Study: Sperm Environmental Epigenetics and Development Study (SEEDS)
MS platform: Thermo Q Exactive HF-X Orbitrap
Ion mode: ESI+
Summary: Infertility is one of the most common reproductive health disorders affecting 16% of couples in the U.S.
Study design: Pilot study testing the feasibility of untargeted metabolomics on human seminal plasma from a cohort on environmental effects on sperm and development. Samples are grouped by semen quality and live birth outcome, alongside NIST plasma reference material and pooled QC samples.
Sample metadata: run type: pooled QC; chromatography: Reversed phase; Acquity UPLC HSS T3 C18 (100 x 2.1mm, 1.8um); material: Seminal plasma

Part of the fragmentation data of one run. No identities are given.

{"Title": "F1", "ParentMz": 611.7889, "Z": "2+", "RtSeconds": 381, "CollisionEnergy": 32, "peaks": [[86.096, 100.0], [101.071, 34.4], [110.071, 76.7], [119.082, 27.7], [129.102, 25.4], [132.102, 18.0], [136.075, 20.8], [201.124, 45.5], [230.113, 23.3], [245.077, 19.6], [611.794, 43.7], [692.034, 16.8], [734.382, 53.1], [734.716, 41.0]]}

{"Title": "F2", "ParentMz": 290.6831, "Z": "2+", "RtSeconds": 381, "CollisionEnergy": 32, "peaks": [[56.050, 32.1], [74.060, 100.0], [84.045, 30.9], [125.937, 26.8], [208.884, 17.0], [218.868, 62.9], [220.884, 22.4], [272.674, 19.6], [281.679, 36.1], [434.294, 22.9], [461.304, 54.1], [462.313, 13.9], [479.311, 94.1], [480.311, 20.6]]}

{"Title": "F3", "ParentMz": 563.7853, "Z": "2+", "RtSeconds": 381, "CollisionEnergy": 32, "peaks": [[110.071, 100.0], [130.066, 6.1], [159.093, 8.8], [203.103, 7.9], [213.098, 39.8], [231.098, 6.7], [512.273, 5.0], [516.242, 6.8], [526.270, 9.6], [563.786, 89.4], [815.409, 8.0], [886.478, 8.7], [914.475, 13.4], [915.472, 5.2]]}

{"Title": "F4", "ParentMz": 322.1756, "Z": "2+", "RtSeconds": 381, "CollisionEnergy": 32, "peaks": [[110.072, 98.6], [156.077, 100.0], [202.109, 9.1], [218.869, 16.4], [258.107, 9.2], [275.126, 93.8], [276.124, 11.8], [293.135, 18.5], [295.162, 9.3], [304.168, 19.9], [308.929, 9.9], [313.173, 30.0], [313.670, 13.7], [315.197, 35.4]]}

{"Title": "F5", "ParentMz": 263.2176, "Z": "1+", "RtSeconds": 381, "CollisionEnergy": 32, "peaks": [[70.065, 10.4], [116.071, 100.0], [120.081, 86.4]]}

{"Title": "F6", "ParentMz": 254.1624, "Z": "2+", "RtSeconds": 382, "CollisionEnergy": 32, "peaks": [[67.238, 49.5], [136.605, 58.4], [225.048, 57.2], [236.154, 100.0], [240.933, 75.7], [245.157, 62.6], [302.768, 67.3], [375.662, 54.6]]}

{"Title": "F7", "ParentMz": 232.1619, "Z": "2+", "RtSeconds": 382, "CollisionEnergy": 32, "peaks": [[55.055, 36.0], [84.081, 61.7], [152.126, 26.5], [166.123, 28.7], [167.112, 32.6], [174.120, 56.2], [188.117, 100.0], [192.157, 46.2], [201.162, 45.2], [202.132, 25.1], [214.152, 90.7], [214.653, 25.0], [223.157, 84.5], [391.259, 30.1]]}

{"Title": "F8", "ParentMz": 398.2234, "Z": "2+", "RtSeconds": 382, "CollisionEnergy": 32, "peaks": [[70.065, 100.0], [126.055, 9.5], [181.115, 25.2], [195.113, 27.8], [213.123, 40.6], [229.644, 7.9], [243.639, 65.9], [244.140, 12.7], [292.165, 40.8], [361.221, 7.6], [389.219, 44.2], [390.221, 7.6], [486.266, 9.5], [583.321, 6.5]]}

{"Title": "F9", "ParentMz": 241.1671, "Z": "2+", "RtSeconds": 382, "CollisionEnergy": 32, "peaks": [[55.054, 16.1], [84.081, 22.3], [166.122, 24.4], [174.120, 23.0], [183.912, 27.4], [188.118, 63.1], [201.162, 30.5], [214.150, 23.7], [223.157, 100.0], [223.658, 25.7], [227.019, 25.2], [229.001, 27.1], [232.161, 29.4], [391.259, 18.6]]}

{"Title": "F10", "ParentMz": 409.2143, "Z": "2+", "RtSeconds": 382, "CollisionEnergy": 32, "peaks": [[70.065, 100.0], [98.060, 26.5], [110.072, 24.5], [126.055, 30.3], [195.114, 14.3], [312.162, 10.1], [360.690, 54.6], [361.191, 15.6], [409.213, 86.4], [429.214, 11.5], [526.267, 24.6], [623.316, 41.0], [624.328, 10.9], [720.372, 11.8]]}

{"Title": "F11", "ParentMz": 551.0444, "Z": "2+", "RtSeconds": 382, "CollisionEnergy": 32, "peaks": [[84.044, 100.0], [84.081, 12.9], [86.096, 34.4], [88.039, 10.1], [101.071, 40.7], [110.071, 65.9], [129.067, 12.8], [129.102, 20.0], [201.124, 82.2], [229.118, 12.3], [649.016, 9.9], [654.689, 11.6], [691.699, 11.5], [692.030, 11.8]]}

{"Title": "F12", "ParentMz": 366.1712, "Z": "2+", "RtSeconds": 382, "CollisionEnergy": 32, "peaks": [[72.081, 37.4], [84.045, 66.7], [88.040, 9.2], [90.055, 20.5], [110.071, 100.0], [138.055, 17.4], [205.081, 20.7], [247.111, 10.8], [301.128, 26.3], [321.648, 37.3], [322.153, 8.2], [384.177, 9.0], [393.718, 8.4], [428.190, 20.8]]}

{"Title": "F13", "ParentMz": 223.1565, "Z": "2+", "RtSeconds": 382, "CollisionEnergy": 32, "peaks": [[207.032, 7.1], [209.011, 3.1], [225.043, 100.0], [227.022, 9.3]]}

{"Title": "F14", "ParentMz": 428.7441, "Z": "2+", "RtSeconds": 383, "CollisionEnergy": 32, "peaks": [[84.044, 25.1], [84.081, 100.0], [86.096, 16.9], [110.071, 42.3], [129.103, 23.6], [136.075, 19.3], [195.079, 14.4], [329.687, 14.8], [410.251, 13.0], [411.231, 12.6], [419.736, 12.8], [420.237, 45.3], [428.745, 98.9], [478.010, 11.7]]}

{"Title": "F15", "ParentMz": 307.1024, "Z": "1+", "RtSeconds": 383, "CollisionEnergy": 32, "peaks": [[149.069, 4.6], [158.019, 5.3], [159.048, 14.5], [160.034, 5.5], [177.057, 5.6], [216.048, 33.7], [307.101, 100.0]]}

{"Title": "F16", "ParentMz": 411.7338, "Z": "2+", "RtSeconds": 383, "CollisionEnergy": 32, "peaks": [[63.563, 22.3], [65.235, 22.4], [84.044, 42.6], [84.081, 74.4], [86.096, 32.8], [88.040, 28.7], [110.071, 100.0], [129.103, 29.4], [148.832, 24.9], [201.122, 37.5], [366.907, 25.9], [402.732, 58.1], [411.735, 71.2], [590.371, 25.5]]}

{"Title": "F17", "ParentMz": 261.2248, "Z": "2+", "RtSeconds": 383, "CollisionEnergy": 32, "peaks": [[58.065, 18.9], [84.081, 21.0], [112.112, 24.0], [201.181, 6.1], [215.178, 7.9], [224.184, 7.1], [252.205, 7.2], [252.712, 100.0], [253.213, 23.5], [261.226, 55.0], [376.287, 4.8], [393.311, 22.9], [394.317, 5.2], [464.384, 7.2]]}

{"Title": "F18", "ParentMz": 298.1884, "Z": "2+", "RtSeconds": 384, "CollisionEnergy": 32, "peaks": [[87.055, 37.5], [99.008, 18.2], [210.139, 19.1], [213.660, 17.8], [218.653, 27.5], [219.145, 19.8], [227.657, 73.2], [228.158, 22.3], [236.662, 19.8], [241.655, 23.9], [282.052, 20.0], [300.062, 100.0], [417.312, 18.1], [481.327, 31.1]]}

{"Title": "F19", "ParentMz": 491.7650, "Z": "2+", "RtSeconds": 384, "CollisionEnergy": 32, "peaks": [[84.045, 85.7], [84.081, 39.9], [86.096, 100.0], [87.100, 15.2], [101.071, 29.5], [110.072, 62.9], [129.103, 25.4], [132.103, 16.0], [201.124, 57.9], [202.126, 16.3], [447.308, 15.1], [474.247, 12.4], [482.761, 46.6], [483.258, 26.2]]}

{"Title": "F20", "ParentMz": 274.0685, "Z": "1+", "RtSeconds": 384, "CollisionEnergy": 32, "peaks": [[121.029, 76.1], [150.053, 17.3], [151.041, 14.3], [167.033, 41.1], [173.994, 13.3], [179.034, 20.6], [196.059, 23.7], [197.045, 28.1], [259.906, 21.3], [274.066, 100.0]]}

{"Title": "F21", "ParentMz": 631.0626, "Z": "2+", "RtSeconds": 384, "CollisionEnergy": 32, "peaks": [[101.071, 42.4], [110.072, 100.0], [129.102, 76.5], [185.165, 66.7], [201.124, 46.4], [213.160, 27.0], [620.052, 26.7], [626.815, 27.8], [631.067, 38.2], [774.400, 27.4], [774.894, 48.9], [829.918, 40.1], [838.428, 28.2], [838.932, 70.7]]}

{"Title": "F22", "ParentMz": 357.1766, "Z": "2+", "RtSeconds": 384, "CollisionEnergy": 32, "peaks": [[86.096, 39.0], [88.040, 5.7], [110.071, 43.4], [141.102, 9.0], [156.077, 10.9], [156.103, 7.7], [183.113, 9.5], [201.124, 100.0], [202.127, 6.3], [225.099, 19.1], [229.119, 12.8], [285.119, 26.2], [372.151, 16.7], [485.237, 24.9]]}

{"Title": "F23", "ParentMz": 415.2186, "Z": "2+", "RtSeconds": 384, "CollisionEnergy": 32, "peaks": [[70.065, 14.9], [72.081, 11.8], [84.044, 16.4], [86.097, 69.9], [87.056, 19.9], [88.039, 9.9], [110.071, 100.0], [116.070, 53.4], [187.071, 31.7], [213.097, 26.6], [300.157, 23.6], [393.528, 10.3], [408.871, 10.8], [449.242, 12.4]]}

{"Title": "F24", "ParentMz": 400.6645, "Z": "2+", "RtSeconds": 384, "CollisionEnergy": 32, "peaks": [[69.070, 8.0], [86.096, 100.0], [87.100, 3.3], [110.071, 37.0], [159.092, 4.8], [188.071, 3.2], [253.093, 14.0], [271.103, 4.0], [340.124, 4.2], [368.120, 10.5], [400.664, 6.4], [457.184, 3.4], [483.147, 8.3], [687.237, 11.6]]}

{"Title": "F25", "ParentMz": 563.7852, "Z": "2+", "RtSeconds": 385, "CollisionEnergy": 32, "peaks": [[84.044, 54.4], [84.081, 12.0], [86.097, 57.3], [101.071, 14.8], [110.071, 100.0], [126.056, 12.0], [129.102, 19.3], [132.102, 10.3], [138.056, 8.3], [144.066, 10.4], [186.079, 10.0], [201.123, 31.7], [213.098, 11.5], [563.791, 44.0]]}

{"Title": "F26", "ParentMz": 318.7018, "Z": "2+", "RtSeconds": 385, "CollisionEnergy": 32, "peaks": [[84.080, 48.1], [110.072, 89.6], [111.564, 24.9], [197.705, 25.7], [202.874, 37.5], [218.870, 100.0], [220.884, 80.0], [318.702, 84.9], [322.952, 88.3], [531.792, 36.6]]}

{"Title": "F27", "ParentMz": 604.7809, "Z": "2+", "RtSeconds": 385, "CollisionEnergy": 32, "peaks": [[84.044, 11.5], [84.081, 8.5], [86.097, 16.8], [110.071, 65.8], [129.102, 9.7], [156.077, 32.8], [201.123, 14.7], [298.139, 13.4], [335.169, 8.5], [491.756, 8.6], [604.784, 100.0], [669.331, 10.2], [784.365, 11.2], [791.360, 8.3]]}

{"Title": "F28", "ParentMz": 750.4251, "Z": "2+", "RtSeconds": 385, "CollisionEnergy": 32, "peaks": [[110.071, 11.1], [129.068, 8.9], [129.102, 38.9], [130.050, 6.1], [147.077, 12.3], [196.145, 11.8], [197.128, 11.1], [214.155, 13.1], [216.097, 7.7], [240.135, 10.8], [741.427, 19.7], [741.915, 30.8], [742.390, 13.4], [750.414, 100.0]]}

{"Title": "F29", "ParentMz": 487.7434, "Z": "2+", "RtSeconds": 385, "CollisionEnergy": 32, "peaks": [[72.081, 77.2], [84.045, 16.0], [86.096, 21.0], [110.072, 19.4], [136.076, 14.5], [187.108, 100.0], [201.124, 35.1], [215.103, 36.4], [229.120, 15.7], [241.135, 14.9], [532.272, 32.8], [661.319, 36.1], [760.385, 48.5], [761.386, 13.7]]}

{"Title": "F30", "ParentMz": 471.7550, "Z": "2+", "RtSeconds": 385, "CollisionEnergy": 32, "peaks": [[70.065, 33.8], [74.060, 41.8], [84.044, 52.6], [110.071, 95.9], [120.081, 89.6], [129.103, 38.9], [140.071, 37.0], [203.103, 96.9], [231.098, 60.6], [462.297, 31.0], [462.748, 31.7], [471.756, 68.7], [712.414, 100.0], [713.411, 29.1]]}

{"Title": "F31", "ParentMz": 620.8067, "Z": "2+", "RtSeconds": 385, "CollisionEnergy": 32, "peaks": [[110.071, 100.0], [130.066, 6.6], [159.092, 11.3], [188.103, 4.9], [195.088, 5.7], [213.098, 46.7], [216.098, 6.4], [583.292, 8.1], [612.296, 7.0], [620.808, 93.7], [929.449, 6.4], [1000.523, 7.7], [1028.520, 12.3], [1029.511, 4.9]]}

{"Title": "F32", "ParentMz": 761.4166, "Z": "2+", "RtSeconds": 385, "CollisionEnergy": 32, "peaks": [[110.071, 100.0], [126.055, 22.1], [129.067, 14.2], [129.103, 48.5], [138.055, 51.7], [196.143, 20.9], [201.126, 23.9], [204.087, 16.0], [209.138, 14.8], [214.154, 18.8], [302.797, 17.1], [752.427, 25.2], [752.902, 25.2], [1072.504, 15.7]]}

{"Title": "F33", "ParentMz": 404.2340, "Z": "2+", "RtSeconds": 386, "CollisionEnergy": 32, "peaks": [[70.065, 13.0], [84.080, 16.7], [86.096, 21.5], [88.039, 12.8], [110.071, 56.4], [129.102, 29.6], [156.076, 24.1], [213.098, 17.1], [292.616, 12.9], [343.194, 13.0], [369.188, 12.3], [386.218, 11.5], [395.225, 100.0], [395.723, 20.3]]}

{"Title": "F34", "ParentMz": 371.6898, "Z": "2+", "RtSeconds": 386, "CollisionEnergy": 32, "peaks": [[51.891, 27.6], [64.760, 26.4], [66.152, 23.6], [72.080, 66.2], [110.071, 72.5], [129.102, 30.0], [218.956, 30.1], [225.098, 100.0], [312.150, 34.7]]}

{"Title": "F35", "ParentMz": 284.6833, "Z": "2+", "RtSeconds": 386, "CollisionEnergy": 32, "peaks": [[60.045, 27.7], [86.097, 5.7], [100.111, 4.0], [110.071, 4.3], [138.052, 21.4], [156.077, 4.4], [188.068, 100.0], [252.674, 4.3], [275.680, 9.3], [276.179, 3.6], [418.297, 4.8], [436.305, 6.1], [463.317, 17.2], [481.326, 13.3]]}

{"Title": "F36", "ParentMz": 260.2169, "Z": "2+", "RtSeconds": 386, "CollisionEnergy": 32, "peaks": [[58.066, 22.6], [84.081, 33.1], [85.028, 49.4], [112.112, 36.5], [183.912, 38.0], [185.927, 28.4], [203.939, 35.4], [213.960, 49.7], [227.935, 34.8], [231.970, 24.8], [251.705, 100.0], [252.207, 31.8], [260.219, 42.3], [391.295, 26.8]]}

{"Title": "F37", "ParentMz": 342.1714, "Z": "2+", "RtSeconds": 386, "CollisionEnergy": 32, "peaks": [[86.096, 44.0], [88.039, 8.1], [110.071, 38.5], [141.102, 8.6], [156.077, 86.7], [156.102, 7.7], [183.113, 9.7], [201.123, 100.0], [202.127, 7.1], [229.118, 8.4], [269.161, 8.9], [340.197, 5.6], [455.225, 25.1], [456.229, 4.5]]}

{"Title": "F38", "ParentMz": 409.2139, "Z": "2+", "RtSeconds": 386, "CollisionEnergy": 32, "peaks": [[70.065, 8.5], [72.081, 12.8], [84.044, 9.6], [86.097, 7.0], [87.055, 17.9], [88.039, 21.3], [110.071, 100.0], [111.075, 6.5], [159.092, 15.3], [213.097, 25.7], [393.197, 7.9], [393.531, 17.5], [409.209, 10.0], [569.275, 8.5]]}

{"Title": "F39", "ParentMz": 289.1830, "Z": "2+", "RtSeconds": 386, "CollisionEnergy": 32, "peaks": [[51.804, 14.9], [70.065, 18.3], [79.544, 14.8], [86.096, 100.0], [110.071, 57.1], [132.102, 33.5], [156.076, 21.9], [198.858, 17.6], [201.123, 23.4], [242.930, 34.0], [282.146, 30.3]]}

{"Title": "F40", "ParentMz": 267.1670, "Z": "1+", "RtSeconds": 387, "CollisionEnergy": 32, "peaks": [[66.096, 24.8], [84.081, 26.9], [84.961, 27.1], [110.072, 38.5], [154.083, 51.2], [172.016, 26.0], [175.050, 26.8], [199.064, 25.6], [235.165, 26.3], [244.169, 100.0]]}

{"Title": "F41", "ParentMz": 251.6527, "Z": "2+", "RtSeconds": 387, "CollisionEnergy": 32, "peaks": [[70.065, 23.0], [72.081, 27.6], [86.097, 33.8], [88.039, 36.3], [127.086, 25.3], [152.071, 18.3], [175.118, 22.3], [187.108, 73.5], [188.970, 27.4], [206.979, 42.0], [218.982, 24.0], [236.991, 31.5], [274.190, 17.3], [288.203, 100.0]]}

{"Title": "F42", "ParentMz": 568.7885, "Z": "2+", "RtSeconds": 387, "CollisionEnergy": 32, "peaks": [[110.071, 46.5], [113.071, 18.8], [156.077, 37.1], [195.114, 8.0], [212.140, 54.9], [229.117, 7.5], [240.134, 32.6], [560.277, 9.1], [568.788, 100.0], [669.332, 10.6], [760.378, 8.4], [798.377, 17.6], [897.443, 34.1], [898.444, 11.5]]}

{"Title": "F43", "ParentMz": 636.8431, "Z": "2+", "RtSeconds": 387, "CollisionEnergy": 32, "peaks": [[101.071, 15.7], [110.071, 100.0], [129.102, 26.5], [131.118, 15.6], [136.076, 63.1], [165.055, 14.8], [182.080, 17.2], [237.125, 20.4], [242.151, 15.9], [460.278, 34.7], [627.803, 13.4], [632.044, 29.5], [632.295, 31.0], [632.548, 26.2]]}

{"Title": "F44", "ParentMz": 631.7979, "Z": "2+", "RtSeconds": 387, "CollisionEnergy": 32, "peaks": [[110.071, 55.0], [129.103, 6.1], [136.075, 9.7], [213.098, 5.5], [237.125, 11.8], [566.277, 17.7], [566.526, 8.9], [623.295, 9.2], [623.793, 5.3], [627.801, 6.9], [631.801, 100.0], [754.699, 8.7], [755.033, 6.4], [805.921, 5.0]]}

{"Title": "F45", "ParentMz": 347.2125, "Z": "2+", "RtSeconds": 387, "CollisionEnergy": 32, "peaks": [[84.081, 84.3], [110.071, 57.7], [156.077, 95.7], [195.087, 20.1], [213.099, 44.0], [320.198, 19.4], [320.690, 48.6], [321.191, 29.3], [324.164, 32.8], [329.200, 100.0], [329.697, 63.8], [338.205, 85.3], [338.707, 32.5], [341.194, 45.5]]}

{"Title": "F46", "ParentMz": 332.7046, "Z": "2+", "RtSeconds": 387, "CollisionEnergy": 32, "peaks": [[72.081, 36.4], [74.060, 38.8], [86.097, 29.3], [110.071, 86.5], [147.077, 22.9], [156.077, 100.0], [183.114, 56.0], [218.869, 20.9], [312.174, 20.8], [315.195, 21.6], [319.098, 24.3], [323.701, 44.1], [340.188, 26.4], [381.568, 20.7]]}

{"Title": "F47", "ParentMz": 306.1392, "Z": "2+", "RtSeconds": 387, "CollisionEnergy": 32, "peaks": [[86.096, 11.6], [197.114, 17.6], [206.119, 16.1], [240.111, 12.4], [253.120, 94.0], [253.622, 23.0], [261.633, 48.9], [262.136, 15.0], [289.112, 24.8], [291.937, 14.5], [297.626, 100.0], [298.128, 23.2], [302.775, 13.6], [306.143, 48.5]]}

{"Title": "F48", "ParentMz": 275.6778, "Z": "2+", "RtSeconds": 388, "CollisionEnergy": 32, "peaks": [[84.081, 42.5], [85.834, 30.6], [111.418, 31.3], [139.863, 33.0], [187.097, 63.9], [190.895, 36.5], [242.929, 88.2], [260.903, 100.0], [261.902, 51.0], [403.360, 39.7]]}

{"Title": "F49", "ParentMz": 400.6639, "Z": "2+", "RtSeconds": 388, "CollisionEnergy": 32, "peaks": [[63.893, 12.6], [69.070, 16.9], [84.044, 18.2], [86.096, 100.0], [110.071, 83.3], [115.408, 13.7], [218.642, 13.0], [388.852, 15.8], [424.199, 20.3], [424.695, 23.1], [687.214, 18.0], [800.012, 15.7]]}

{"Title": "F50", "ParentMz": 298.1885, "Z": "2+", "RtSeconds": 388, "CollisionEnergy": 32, "peaks": [[87.055, 3.6], [227.656, 3.1], [253.863, 4.6], [266.020, 5.4], [267.999, 4.3], [281.050, 11.5], [282.052, 24.4], [283.035, 6.0], [284.030, 18.8], [300.062, 100.0], [301.057, 14.7]]}

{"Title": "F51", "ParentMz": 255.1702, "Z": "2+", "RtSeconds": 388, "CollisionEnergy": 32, "peaks": [[114.103, 10.3], [166.128, 8.4], [167.118, 9.1], [168.126, 23.2], [181.115, 8.9], [188.122, 9.2], [215.165, 39.6], [215.666, 11.4], [224.170, 22.3], [228.155, 11.8], [237.160, 100.0], [237.661, 29.8], [246.165, 42.3], [246.668, 11.1]]}

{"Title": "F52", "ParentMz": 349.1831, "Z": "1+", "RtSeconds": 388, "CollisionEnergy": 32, "peaks": [[348.983, 0.7], [349.183, 100.0], [349.339, 0.6], [349.384, 0.7]]}

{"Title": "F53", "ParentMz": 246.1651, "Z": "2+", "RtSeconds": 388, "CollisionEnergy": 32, "peaks": [[70.065, 16.0], [114.103, 14.5], [145.123, 13.5], [168.126, 11.3], [183.912, 38.9], [188.123, 13.6], [199.943, 13.9], [213.959, 14.3], [215.165, 41.7], [217.954, 22.2], [223.162, 13.6], [228.153, 14.2], [237.160, 100.0], [237.661, 24.5]]}

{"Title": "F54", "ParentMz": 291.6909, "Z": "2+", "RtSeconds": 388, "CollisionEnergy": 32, "peaks": [[56.050, 34.0], [74.060, 100.0], [84.044, 34.7], [218.866, 39.6], [219.869, 13.1], [261.890, 25.0], [273.679, 15.1], [274.183, 14.2], [277.922, 24.5], [282.687, 27.4], [436.305, 21.7], [463.318, 60.5], [464.325, 14.0], [481.324, 70.9]]}

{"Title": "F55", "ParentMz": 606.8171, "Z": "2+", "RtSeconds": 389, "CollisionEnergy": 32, "peaks": [[84.045, 28.8], [84.081, 34.7], [86.097, 33.0], [87.055, 13.2], [101.071, 17.8], [110.071, 64.5], [129.103, 50.1], [133.061, 16.8], [136.077, 20.8], [444.287, 16.9], [589.297, 22.1], [597.811, 100.0], [598.308, 62.9], [606.820, 76.6]]}

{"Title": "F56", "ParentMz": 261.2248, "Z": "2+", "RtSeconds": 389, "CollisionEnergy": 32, "peaks": [[58.065, 15.0], [60.081, 10.3], [84.080, 16.7], [85.029, 100.0], [86.032, 44.6], [112.112, 19.1], [201.113, 13.1], [202.116, 37.7], [215.177, 6.7], [252.205, 10.0], [252.712, 68.7], [253.213, 13.6], [393.308, 12.3], [463.313, 13.6]]}

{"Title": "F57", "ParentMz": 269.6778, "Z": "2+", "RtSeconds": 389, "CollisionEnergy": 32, "peaks": [[81.070, 39.9], [84.081, 39.5], [84.960, 62.1], [156.076, 48.1], [158.160, 36.8], [237.667, 41.0], [418.303, 38.0], [463.316, 100.0]]}

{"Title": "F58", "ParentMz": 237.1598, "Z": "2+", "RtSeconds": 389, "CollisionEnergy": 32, "peaks": [[70.065, 5.9], [73.047, 12.4], [107.052, 9.9], [145.123, 6.0], [192.964, 9.9], [204.964, 10.2], [206.978, 7.0], [207.031, 6.2], [207.070, 22.8], [215.165, 7.7], [222.980, 19.7], [223.063, 100.0], [225.078, 6.3], [228.154, 7.8]]}

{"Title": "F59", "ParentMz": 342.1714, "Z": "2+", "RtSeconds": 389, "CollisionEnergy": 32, "peaks": [[86.096, 47.9], [88.039, 6.8], [110.071, 38.5], [141.103, 6.3], [156.077, 89.2], [156.102, 7.1], [183.114, 8.0], [187.073, 5.1], [201.124, 100.0], [202.129, 7.5], [229.118, 8.6], [269.161, 7.3], [340.198, 6.3], [455.226, 25.3]]}

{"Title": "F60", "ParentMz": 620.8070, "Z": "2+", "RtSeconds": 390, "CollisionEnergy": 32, "peaks": [[86.096, 64.6], [101.071, 30.1], [102.055, 17.6], [110.071, 100.0], [126.056, 17.2], [129.102, 51.3], [136.076, 25.4], [147.075, 19.7], [201.124, 26.7], [213.097, 23.5], [617.308, 21.4], [617.510, 23.0], [617.713, 15.0], [732.376, 14.8]]}

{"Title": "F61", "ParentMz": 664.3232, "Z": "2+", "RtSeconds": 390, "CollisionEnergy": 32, "peaks": [[110.072, 66.9], [130.066, 4.9], [159.092, 8.0], [202.082, 6.6], [213.098, 37.2], [626.808, 8.5], [627.308, 4.4], [664.324, 100.0], [717.320, 4.1], [988.492, 4.1], [1016.483, 6.7], [1087.555, 8.6], [1115.556, 11.5], [1116.536, 5.4]]}

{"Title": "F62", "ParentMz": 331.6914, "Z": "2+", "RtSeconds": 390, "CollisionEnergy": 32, "peaks": [[72.081, 100.0], [110.071, 52.5], [166.061, 15.4], [213.096, 40.3], [237.134, 23.5], [297.189, 16.3], [308.690, 26.1], [312.171, 41.6], [313.680, 24.9], [315.195, 20.1], [322.687, 19.5], [331.692, 23.3], [424.259, 16.9], [442.274, 18.9]]}

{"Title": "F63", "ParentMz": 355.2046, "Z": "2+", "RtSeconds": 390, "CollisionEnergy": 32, "peaks": [[56.050, 20.0], [74.060, 100.0], [84.044, 61.5], [84.081, 25.8], [110.072, 31.9], [120.081, 28.8], [129.102, 25.5], [148.112, 27.3], [185.092, 14.9], [203.101, 34.9], [302.818, 17.5], [479.311, 75.0], [480.314, 21.5], [608.355, 69.1]]}

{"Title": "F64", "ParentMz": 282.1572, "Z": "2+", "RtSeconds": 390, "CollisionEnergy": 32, "peaks": [[110.072, 15.8], [113.952, 13.6], [156.077, 24.3], [167.093, 12.1], [195.088, 16.7], [213.099, 30.0], [223.095, 17.5], [249.981, 34.0], [253.883, 40.6], [267.991, 39.6], [284.029, 12.6], [285.007, 15.2], [300.063, 100.0], [519.295, 12.8]]}

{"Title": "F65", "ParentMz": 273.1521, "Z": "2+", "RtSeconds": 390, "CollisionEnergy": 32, "peaks": [[110.072, 12.2], [156.077, 22.6], [195.088, 9.8], [198.885, 9.5], [202.873, 9.6], [202.912, 58.3], [213.100, 13.3], [218.870, 16.9], [220.886, 15.4], [230.908, 23.1], [240.889, 12.4], [258.900, 100.0], [259.903, 11.1], [297.187, 13.9]]}

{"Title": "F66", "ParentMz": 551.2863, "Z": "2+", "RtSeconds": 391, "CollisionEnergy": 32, "peaks": [[84.045, 77.6], [84.081, 42.2], [86.097, 97.9], [101.071, 41.4], [110.071, 100.0], [112.112, 16.8], [120.082, 17.8], [129.102, 52.1], [136.076, 25.4], [187.143, 12.8], [201.123, 49.0], [629.300, 21.6], [629.641, 18.4], [703.872, 12.5]]}

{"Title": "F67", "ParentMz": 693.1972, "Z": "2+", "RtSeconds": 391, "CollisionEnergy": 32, "peaks": [[101.071, 12.1], [110.071, 46.7], [120.081, 11.5], [129.103, 29.4], [136.076, 36.3], [185.165, 15.4], [223.108, 100.0], [224.111, 13.2], [251.103, 39.4], [778.637, 19.5], [778.876, 15.8], [803.105, 11.1], [803.396, 15.7], [803.659, 11.3]]}

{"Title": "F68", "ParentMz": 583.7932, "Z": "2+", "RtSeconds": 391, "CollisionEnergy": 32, "peaks": [[84.045, 49.1], [84.081, 38.3], [86.097, 57.6], [101.071, 20.1], [102.055, 24.1], [110.072, 100.0], [120.081, 57.8], [129.102, 43.7], [130.050, 17.0], [136.076, 18.8], [147.076, 22.5], [187.144, 12.0], [201.124, 12.3], [407.194, 30.4]]}

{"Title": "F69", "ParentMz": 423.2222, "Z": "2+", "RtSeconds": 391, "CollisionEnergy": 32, "peaks": [[72.081, 69.0], [141.101, 12.0], [187.108, 100.0], [201.123, 10.7], [215.103, 29.0], [229.117, 10.2], [236.165, 38.9], [290.212, 25.0], [352.248, 14.6], [403.231, 29.4], [406.294, 31.8], [532.272, 21.8], [631.342, 40.4], [632.346, 10.2]]}

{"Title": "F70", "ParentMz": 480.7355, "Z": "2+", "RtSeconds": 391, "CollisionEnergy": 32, "peaks": [[72.081, 11.5], [84.081, 6.4], [187.108, 24.3], [215.103, 9.1], [237.160, 11.0], [238.163, 12.1], [351.237, 13.8], [417.285, 6.6], [434.294, 7.3], [435.294, 100.0], [436.304, 11.7], [532.272, 9.6], [647.293, 6.1], [746.364, 6.9]]}

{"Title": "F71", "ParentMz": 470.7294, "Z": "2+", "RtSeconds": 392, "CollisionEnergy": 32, "peaks": [[70.065, 11.9], [72.081, 11.0], [84.044, 58.9], [84.080, 12.0], [86.097, 18.5], [102.055, 18.9], [110.072, 100.0], [129.101, 13.0], [130.050, 28.6], [147.076, 24.2], [159.077, 12.8], [452.219, 16.6], [462.289, 32.6], [640.366, 11.4]]}

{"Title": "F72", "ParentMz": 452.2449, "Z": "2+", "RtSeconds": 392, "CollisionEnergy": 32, "peaks": [[72.081, 13.8], [74.060, 20.3], [84.045, 16.0], [84.081, 18.1], [86.097, 31.2], [110.071, 100.0], [111.074, 12.6], [129.103, 18.9], [136.076, 14.3], [201.125, 9.2], [443.241, 15.7], [452.249, 26.0], [513.586, 9.6], [567.947, 19.3]]}

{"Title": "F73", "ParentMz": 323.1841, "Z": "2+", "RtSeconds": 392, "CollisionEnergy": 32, "peaks": [[110.071, 100.0], [156.078, 63.2], [190.873, 16.1], [202.108, 13.5], [208.884, 21.2], [218.867, 34.5], [275.125, 34.7], [282.171, 33.9], [296.171, 26.2], [296.669, 12.9], [305.174, 76.7], [314.180, 81.7], [314.678, 33.4], [323.188, 49.6]]}

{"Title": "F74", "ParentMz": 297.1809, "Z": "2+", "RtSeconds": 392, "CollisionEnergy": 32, "peaks": [[73.047, 3.5], [226.651, 3.2], [265.020, 6.5], [266.990, 3.7], [281.051, 21.3], [283.030, 18.4], [299.062, 100.0], [300.062, 8.5]]}

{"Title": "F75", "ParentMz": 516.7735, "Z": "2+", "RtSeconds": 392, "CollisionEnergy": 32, "peaks": [[83.061, 6.1], [84.045, 30.9], [84.081, 26.3], [86.097, 24.8], [110.071, 100.0], [120.081, 53.0], [129.103, 31.6], [136.075, 27.5], [156.078, 7.2], [201.126, 8.5], [231.109, 6.2], [460.275, 10.4], [510.930, 12.4], [599.791, 6.9]]}

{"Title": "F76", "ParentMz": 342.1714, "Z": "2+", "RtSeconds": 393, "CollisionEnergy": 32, "peaks": [[86.097, 46.2], [88.039, 6.9], [110.071, 31.2], [116.071, 6.4], [141.102, 8.2], [156.077, 88.7], [156.102, 7.4], [183.114, 10.5], [201.123, 100.0], [202.127, 5.7], [229.118, 9.4], [269.163, 7.7], [455.222, 23.6], [456.227, 5.1]]}

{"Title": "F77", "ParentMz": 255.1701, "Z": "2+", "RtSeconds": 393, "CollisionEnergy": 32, "peaks": [[89.171, 26.9], [112.111, 40.5], [114.055, 26.4], [160.899, 27.7], [180.979, 82.3], [223.027, 67.3], [223.067, 65.3], [225.043, 89.6], [227.021, 58.6], [237.079, 29.5], [240.939, 57.3], [240.999, 100.0], [241.039, 79.4], [429.707, 25.4]]}

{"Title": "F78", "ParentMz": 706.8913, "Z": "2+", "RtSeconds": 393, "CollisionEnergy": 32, "peaks": [[129.102, 47.9], [130.050, 6.5], [147.077, 12.2], [186.124, 6.3], [216.098, 6.1], [240.134, 8.9], [260.160, 5.4], [565.299, 6.7], [583.308, 10.8], [660.370, 4.4], [682.378, 7.0], [706.893, 100.0], [731.408, 7.9], [830.472, 4.3]]}

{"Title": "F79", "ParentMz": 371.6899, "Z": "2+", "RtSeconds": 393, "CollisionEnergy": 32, "peaks": [[72.081, 40.8], [84.044, 84.7], [86.097, 41.0], [118.087, 14.8], [129.066, 90.1], [132.102, 46.3], [195.077, 22.0], [197.129, 15.3], [212.103, 39.0], [223.071, 11.3], [240.098, 100.0], [241.102, 9.8], [243.135, 23.8], [354.166, 11.8]]}

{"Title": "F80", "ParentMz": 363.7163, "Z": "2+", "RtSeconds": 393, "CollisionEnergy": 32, "peaks": [[70.065, 39.7], [72.081, 25.0], [84.044, 19.9], [86.097, 21.1], [87.056, 37.4], [116.071, 100.0], [132.077, 39.5], [239.150, 15.9], [263.102, 15.9], [325.684, 15.4], [346.200, 24.0], [346.693, 26.3], [385.259, 49.5], [484.326, 42.7]]}

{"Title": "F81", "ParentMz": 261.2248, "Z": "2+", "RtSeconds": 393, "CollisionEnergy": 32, "peaks": [[58.065, 21.1], [84.081, 25.6], [112.112, 28.8], [143.087, 10.1], [183.117, 9.0], [202.162, 15.2], [203.106, 21.5], [224.183, 10.6], [243.140, 12.0], [252.206, 14.8], [252.712, 100.0], [253.213, 30.1], [261.226, 52.0], [393.306, 19.7]]}

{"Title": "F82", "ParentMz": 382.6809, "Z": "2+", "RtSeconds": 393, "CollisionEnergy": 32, "peaks": [[70.029, 41.5], [70.065, 18.3], [72.081, 100.0], [84.045, 26.1], [88.039, 61.7], [101.325, 16.0], [118.086, 23.1], [128.236, 19.3], [129.103, 28.1], [137.425, 17.3], [165.005, 22.7], [215.976, 19.2], [302.805, 20.9], [677.321, 21.7]]}

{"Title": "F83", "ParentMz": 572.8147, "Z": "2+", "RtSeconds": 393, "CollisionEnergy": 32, "peaks": [[84.045, 46.1], [86.096, 100.0], [101.071, 16.2], [110.072, 21.6], [129.102, 32.9], [131.118, 42.6], [201.123, 18.5], [225.124, 19.6], [231.098, 20.0], [242.149, 42.8], [332.194, 21.8], [563.809, 17.8], [564.308, 15.4], [903.481, 45.6]]}

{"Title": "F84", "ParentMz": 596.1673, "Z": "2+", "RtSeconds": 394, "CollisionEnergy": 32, "peaks": [[84.044, 94.2], [86.096, 61.3], [101.071, 32.6], [110.072, 42.9], [126.055, 27.8], [129.102, 16.5], [138.055, 23.5], [144.066, 19.4], [186.076, 20.9], [201.124, 33.4], [204.087, 15.8], [274.092, 25.0], [596.165, 100.0], [1169.353, 20.5]]}

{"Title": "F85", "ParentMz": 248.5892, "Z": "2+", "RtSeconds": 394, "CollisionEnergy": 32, "peaks": [[70.065, 26.2], [84.960, 74.0], [169.063, 20.1], [187.074, 39.2], [203.575, 40.0], [212.582, 26.4], [217.040, 26.4], [234.954, 40.3], [235.048, 27.1], [239.584, 20.1], [243.029, 18.4], [248.589, 100.0], [310.108, 23.7], [381.148, 21.4]]}

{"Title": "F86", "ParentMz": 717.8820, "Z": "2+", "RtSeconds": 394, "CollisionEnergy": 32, "peaks": [[101.071, 9.6], [110.071, 30.0], [126.055, 10.5], [129.102, 36.2], [136.076, 15.3], [138.054, 9.9], [144.066, 8.2], [147.077, 10.3], [185.164, 14.7], [186.078, 7.8], [201.124, 9.3], [717.892, 100.0], [753.389, 8.3], [840.185, 12.9]]}

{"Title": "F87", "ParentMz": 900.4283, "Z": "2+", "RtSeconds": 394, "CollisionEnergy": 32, "peaks": [[136.075, 4.7], [209.141, 8.7], [237.129, 8.1], [253.092, 4.9], [402.177, 15.9], [590.342, 6.6], [768.380, 5.1], [842.427, 8.9], [891.436, 6.3], [891.902, 6.5], [900.424, 100.0], [1184.581, 4.9], [1299.614, 6.4], [1398.654, 4.5]]}

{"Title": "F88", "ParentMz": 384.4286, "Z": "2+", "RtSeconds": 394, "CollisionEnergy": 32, "peaks": [[84.081, 36.3], [107.224, 28.6], [110.072, 75.9], [120.081, 40.7], [174.393, 29.2], [202.878, 32.3], [218.867, 37.5], [250.483, 32.8], [294.954, 47.0], [368.416, 100.0], [368.920, 46.5], [442.509, 30.0], [467.913, 32.2], [668.152, 31.0]]}

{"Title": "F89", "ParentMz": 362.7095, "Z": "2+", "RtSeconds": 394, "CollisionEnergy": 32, "peaks": [[51.212, 48.0], [53.745, 55.3], [60.045, 67.8], [84.045, 100.0], [84.080, 55.1], [87.311, 52.5], [110.072, 61.9], [326.667, 61.7]]}

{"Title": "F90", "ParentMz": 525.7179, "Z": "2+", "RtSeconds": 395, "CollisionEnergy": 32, "peaks": [[84.045, 48.6], [90.055, 23.1], [110.071, 100.0], [187.071, 25.8], [195.082, 35.1], [204.098, 21.7], [213.087, 22.9], [241.082, 31.5], [324.142, 21.5], [361.157, 24.7], [361.650, 56.7], [397.168, 42.3], [405.680, 42.9], [962.372, 30.4]]}

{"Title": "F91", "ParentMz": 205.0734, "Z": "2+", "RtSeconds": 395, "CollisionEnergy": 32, "peaks": [[84.045, 29.3], [127.957, 14.3], [144.993, 8.2], [145.967, 20.4], [149.023, 11.7], [159.945, 12.2], [163.978, 7.1], [172.986, 29.5], [177.956, 21.9], [187.001, 11.0], [190.996, 100.0], [191.972, 29.4], [281.082, 6.5], [299.089, 7.2]]}
